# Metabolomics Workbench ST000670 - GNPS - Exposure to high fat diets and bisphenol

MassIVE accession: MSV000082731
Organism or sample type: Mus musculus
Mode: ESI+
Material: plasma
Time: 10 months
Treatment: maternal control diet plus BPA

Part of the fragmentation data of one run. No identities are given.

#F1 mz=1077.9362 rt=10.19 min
+++ (50-100%): 1077.9332
++ (15-50%): 184.0727; 870.7543
+ (0-15%): 549.4888; 597.4891; 795.6733; 603.5356; 599.5052; 571.4742; 575.5038; 853.7294; 573.4884; 625.5217; 1059.9330

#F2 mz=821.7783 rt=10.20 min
+++ (50-100%): 548.4771; 576.5080; 524.4769
++ (15-50%): 547.4730; 523.4733; 575.5048; 550.4924; 522.4604; 549.4898
+ (0-15%): 578.5225; 521.4567; 804.7177; 577.5213; 604.5381

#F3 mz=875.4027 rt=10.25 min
+++ (50-100%): 577.5106; 576.5065; 601.5113; 578.5140
++ (15-50%): 602.5157; 858.7540; 600.5074; 575.4992
+ (0-15%): 603.5258; 857.7498; 855.7441; 604.5300; 574.4916; 599.5022

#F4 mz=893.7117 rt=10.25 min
+++ (50-100%): 893.6999; 577.5112
++ (15-50%): 578.5128; 576.5068; 601.5095; 875.7807; 602.5157; 575.4976; 600.5076
+ (0-15%): 858.7542; 603.5270; 604.5339; 874.7762; 574.4904

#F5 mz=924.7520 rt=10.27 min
+++ (50-100%): 576.5071; 577.5108; 907.7682; 602.5233; 603.5265; 627.5297
++ (15-50%): 625.5124; 575.5031; 601.5187; 626.5226; 651.5264; 624.5062; 650.5226
+ (0-15%): 599.5038

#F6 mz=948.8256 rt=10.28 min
+++ (50-100%): 601.5195; 627.5342; 931.7753
++ (15-50%): 651.5353; 649.5195; 625.5189; 575.5027; 599.5038; 924.7900
+ (0-15%): 623.5031; 675.5338; 339.2885; 603.5259; 576.5057

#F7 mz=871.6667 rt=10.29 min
+++ (50-100%): 575.5042; 599.5025
++ (15-50%): 855.7524; 573.4862; 577.5220
+ (0-15%): 601.5182; 313.2776; 263.2364; 578.5187; 597.4922; 576.5035

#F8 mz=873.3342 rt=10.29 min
+++ (50-100%): 575.5032; 599.5042; 576.5066; 600.5078; 856.7488
++ (15-50%): 574.4935; 573.4899; 578.5240; 577.5201; 602.5237
+ (0-15%): 601.5215; 855.7471; 838.7401; 263.2381

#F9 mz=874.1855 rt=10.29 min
+++ (50-100%): 576.5073; 600.5085; 575.5045
++ (15-50%): 599.5046; 856.7505; 577.5136; 601.5143
+ (0-15%): 574.4932; 578.5237; 602.5237; 857.7529; 573.4891

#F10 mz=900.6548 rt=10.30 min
+++ (50-100%): 602.5215; 603.5251; 883.7661; 601.5120; 600.5071
++ (15-50%): 599.5044
+ (0-15%): 877.7266; 865.7573; 604.5395; 605.5399; 897.9080; 576.5073; 627.5265; 577.5104

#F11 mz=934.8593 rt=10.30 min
+++ (50-100%): 913.7957
++ (15-50%): 603.5254; 602.5250; 601.5125
+ (0-15%): 630.6210; 600.5066; 883.7678; 916.8483; 599.5112; 934.8480; 917.8755

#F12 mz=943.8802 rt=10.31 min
+++ (50-100%): 88.1135
+ (0-15%): 89.1165; 940.8361; 913.7932

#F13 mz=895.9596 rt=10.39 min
+++ (50-100%): 860.7701
++ (15-50%): 563.5029; 575.5026; 561.4889; 601.5181; 587.5022
+ (0-15%): 589.5193; 843.7437; 577.5183

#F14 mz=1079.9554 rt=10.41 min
+++ (50-100%): 1079.9468; 974.8160
++ (15-50%): 184.0729
+ (0-15%): 627.5354; 653.5511; 629.5485; 957.7899; 675.5316; 651.5356; 625.5178; 795.6757; 677.5468; 647.5080

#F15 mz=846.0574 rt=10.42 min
+++ (50-100%): 822.7532; 549.4886
++ (15-50%): 577.5188; 523.4733; 551.5038

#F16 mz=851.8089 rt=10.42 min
+++ (50-100%): 577.5123; 578.5159
++ (15-50%): 576.5075; 551.4979; 552.5021; 553.5107; 554.5126; 822.7545; 579.5270; 549.4886; 580.5295; 550.4922
+ (0-15%): 575.5066; 523.4708

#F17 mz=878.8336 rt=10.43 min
+++ (50-100%): 577.5159; 575.5016; 601.5179
++ (15-50%): 603.5297; 578.5165; 579.5227; 604.5305; 580.5296; 605.5339
+ (0-15%): 581.5322; 576.5072; 861.7720; 602.5264; 265.2509

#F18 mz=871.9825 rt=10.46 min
+++ (50-100%): 369.3535
++ (15-50%): 688.6008; 367.3377
+ (0-15%): 688.5126; 599.5133; 273.2524; 255.2090; 573.4796; 243.2079; 161.1330

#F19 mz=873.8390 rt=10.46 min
+++ (50-100%): 601.5212; 575.5048; 577.5203
+ (0-15%): 857.7597; 603.5352

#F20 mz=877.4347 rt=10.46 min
+++ (50-100%): 577.5134; 603.5277; 578.5193; 579.5268; 604.5311
++ (15-50%): 576.5085; 602.5242; 580.5294; 575.5040; 601.5198
+ (0-15%): 860.7714; 874.7890; 605.5422; 859.7687

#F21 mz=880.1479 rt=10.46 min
+++ (50-100%): 577.5118; 578.5184; 603.5278; 579.5249; 877.7958; 604.5307; 580.5281; 602.5226; 576.5054
+ (0-15%): 575.5033; 605.5364; 601.5200; 597.4856; 860.7708

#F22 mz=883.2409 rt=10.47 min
+++ (50-100%): 880.7460
++ (15-50%): 601.5208
+ (0-15%): 865.7645; 603.5342; 599.5056; 879.7451

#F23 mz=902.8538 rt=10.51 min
+++ (50-100%): 603.5269; 602.5232; 605.5419; 604.5391
++ (15-50%): 885.7841; 601.5186
+ (0-15%): 600.5091; 629.5440; 628.5402; 867.7724; 578.5239; 579.5273; 899.9143; 577.5162

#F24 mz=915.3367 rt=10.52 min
+++ (50-100%): 915.3378; 905.7590
++ (15-50%): 611.8810; 610.8743; 612.8869
+ (0-15%): 613.8900; 609.8676; 623.5020

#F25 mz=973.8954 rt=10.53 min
+++ (50-100%): 613.8928; 918.3508; 973.8915
+ (0-15%): 614.8956; 612.8878; 88.1126

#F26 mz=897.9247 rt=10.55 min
+++ (50-100%): 563.5018; 862.7833; 589.5192
++ (15-50%): 577.5193; 575.5032; 565.5189; 603.5331
+ (0-15%): 591.5327; 600.5069; 561.4919; 599.5031; 601.5182

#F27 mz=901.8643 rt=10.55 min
+++ (50-100%): 602.5209; 604.5367; 601.5184
++ (15-50%): 884.7782; 603.5345; 578.5223; 628.5383; 600.5073; 577.5197
+ (0-15%): 627.5346; 599.5034; 866.7679; 576.5065; 606.5523

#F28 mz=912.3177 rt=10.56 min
+++ (50-100%): 602.5207; 604.5363; 601.5175
++ (15-50%): 603.5319; 578.5210; 628.5344; 591.5331; 577.5176; 600.5069; 884.7766
+ (0-15%): 901.8010; 627.5328; 599.5030; 912.3120

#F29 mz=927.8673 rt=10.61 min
+++ (50-100%): 910.7957; 628.5391; 604.5392; 578.5236; 654.5546; 627.5353; 606.5547; 577.5195
++ (15-50%): 603.5347; 605.5504; 653.5502; 626.5228
+ (0-15%): 339.2894; 625.5184

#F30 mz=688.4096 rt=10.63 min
+++ (50-100%): 673.5914
++ (15-50%): 369.3503; 371.3602
+ (0-15%): 397.3113; 243.2157; 385.3134; 493.4791; 357.2827; 313.2935; 133.0961; 291.2513

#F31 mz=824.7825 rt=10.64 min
+++ (50-100%): 383.3677; 695.5711; 551.5030
++ (15-50%): 728.6288
+ (0-15%): 673.6005; 381.3529; 327.2268; 147.1175; 161.1298; 301.2890

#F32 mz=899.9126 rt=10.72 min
+++ (50-100%): 369.3510; 885.7885
++ (15-50%): 603.5322; 601.5141
+ (0-15%): 716.6331; 602.5255; 600.5076; 590.5546; 578.5212; 867.7726; 605.5565; 885.8506; 588.5445; 885.8251

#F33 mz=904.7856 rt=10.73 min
+++ (50-100%): 605.5419; 604.5388; 603.5311
++ (15-50%): 602.5229; 607.5569; 606.5546
+ (0-15%): 887.7967; 631.5579; 601.5195; 630.5532; 577.5110; 576.5054; 578.5211; 579.5255

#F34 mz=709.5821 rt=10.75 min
+++ (50-100%): 709.5900; 671.5753
+ (0-15%): 369.3522; 327.2285; 303.2315

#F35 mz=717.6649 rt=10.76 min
+++ (50-100%): 370.3565; 369.3531
+ (0-15%): 709.5909; 671.5750; 161.1323

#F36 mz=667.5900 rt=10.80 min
+++ (50-100%): 370.3564; 369.3528

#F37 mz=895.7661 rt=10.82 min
+++ (50-100%): 895.7755; 890.8168
++ (15-50%): 591.5350; 603.5356; 617.5500
+ (0-15%): 593.5496; 575.5035; 577.5201; 589.5186

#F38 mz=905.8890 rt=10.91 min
+++ (50-100%): 606.5530; 604.5389; 605.5506
++ (15-50%): 603.5358; 632.5707; 608.5700; 578.5233
+ (0-15%): 576.5081; 631.5670; 607.5680; 577.5200; 575.5044; 888.8097; 883.7721

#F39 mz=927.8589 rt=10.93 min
+++ (50-100%): 589.5566; 579.5358; 886.8266
++ (15-50%): 869.7952; 599.5002
+ (0-15%): 591.5746; 587.5374; 910.8111; 628.5422

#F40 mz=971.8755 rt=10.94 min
+++ (50-100%): 971.8776; 935.8073
++ (15-50%): 947.8082; 947.8684
+ (0-15%): 59.0622; 579.5367; 948.8184; 674.6232

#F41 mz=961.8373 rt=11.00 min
+++ (50-100%): 956.8657; 659.5983
++ (15-50%): 599.5035; 939.8391
+ (0-15%): 657.5808; 629.5521; 601.5197; 655.5657; 605.5534

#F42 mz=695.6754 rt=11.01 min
+++ (50-100%): 398.3862; 369.3522; 397.3829
+ (0-15%): 580.5361; 690.6172; 668.6434; 370.3566; 147.1176; 161.1313; 243.2100

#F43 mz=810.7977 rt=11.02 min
+++ (50-100%): 398.3865; 397.3833; 184.0721
++ (15-50%): 537.5244; 695.6537; 369.3526; 695.5741; 580.5341
+ (0-15%): 810.7996; 750.5839; 370.3570; 551.5048; 793.7709; 690.6088

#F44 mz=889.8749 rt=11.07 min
+++ (50-100%): 592.5764; 590.5609
++ (15-50%): 591.5729; 589.5570; 872.8173; 602.5244
+ (0-15%): 601.5206; 616.5757; 369.3518

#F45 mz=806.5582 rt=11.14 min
+++ (50-100%): 429.3738
++ (15-50%): 184.0730; 165.0904; 391.2824; 533.5243
+ (0-15%): 149.0232; 163.1103; 191.1086; 331.2714; 414.3622; 507.5111; 205.1230; 177.0930

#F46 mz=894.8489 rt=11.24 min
+++ (50-100%): 565.5572; 591.5727; 894.8568
++ (15-50%): 577.5203; 864.8415; 607.5677
+ (0-15%): 579.5368; 593.5878; 563.5416; 847.8151; 605.5519; 537.5245; 621.5858

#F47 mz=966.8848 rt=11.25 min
+++ (50-100%): 966.8770; 925.8195
++ (15-50%): 645.6187; 949.8604
+ (0-15%): 667.6038; 617.5878; 669.6196; 619.6036; 895.8109; 625.5186; 894.8495; 287.2371

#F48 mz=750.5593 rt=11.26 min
+++ (50-100%): 565.5562
++ (15-50%): 750.5578; 413.2678
+ (0-15%): 88.1129

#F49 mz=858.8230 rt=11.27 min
+++ (50-100%): 843.7784; 565.5566; 858.8309
++ (15-50%): 561.5621; 559.5435; 838.8201
+ (0-15%): 821.7938; 551.5067; 537.5234; 838.7676; 593.5833; 838.6310; 841.8096; 585.5654

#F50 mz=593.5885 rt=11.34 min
+++ (50-100%): 593.5870; 429.3729
++ (15-50%): 165.0909
+ (0-15%): 191.1051; 177.0927; 411.3607; 205.1202; 163.1135; 149.0926

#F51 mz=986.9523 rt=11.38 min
+++ (50-100%): 689.6472; 687.6308; 967.8636; 659.5986
++ (15-50%): 601.5206; 629.5531; 631.5676; 603.5358; 657.5828; 969.8881
+ (0-15%): 713.6456; 575.5060; 685.6149

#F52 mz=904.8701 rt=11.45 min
+++ (50-100%): 904.8615; 607.6027
++ (15-50%): 617.5873; 579.5359; 589.5379; 605.5744
+ (0-15%): 887.8470; 619.6068; 631.6031; 603.5365; 694.5392; 591.5699; 604.5422; 645.6174

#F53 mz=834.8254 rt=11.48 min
+++ (50-100%): 810.6008
++ (15-50%): 834.8306; 561.5626; 184.0731; 535.5446

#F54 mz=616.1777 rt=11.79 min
+++ (50-100%): 616.1777
++ (15-50%): 557.1624
+ (0-15%): 492.4073; 363.1712; 475.2968; 419.2336; 498.1466; 251.0481; 543.1445; 614.1984; 492.2134; 492.3644; 307.1066; 498.1647

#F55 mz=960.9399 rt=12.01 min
+++ (50-100%): 960.9329; 661.6506
++ (15-50%): 663.6651; 645.6151; 633.6178; 647.6342; 943.9059
+ (0-15%): 617.5875; 619.6012; 687.6658; 673.6465; 619.5681; 659.6339; 591.5723

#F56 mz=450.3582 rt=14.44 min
+++ (50-100%): 59.0616
++ (15-50%): 60.0822
+ (0-15%): 149.0234; 391.2811; 88.1115; 60.0647; 365.1030; 276.9580

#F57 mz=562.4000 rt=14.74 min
+++ (50-100%): 562.4001
++ (15-50%): 88.1122; 482.4044
+ (0-15%): 465.3836; 377.1838; 218.9505

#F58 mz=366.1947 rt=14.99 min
+++ (50-100%): 279.0928
++ (15-50%): 88.1125; 366.1992
+ (0-15%): 219.0562; 349.2946
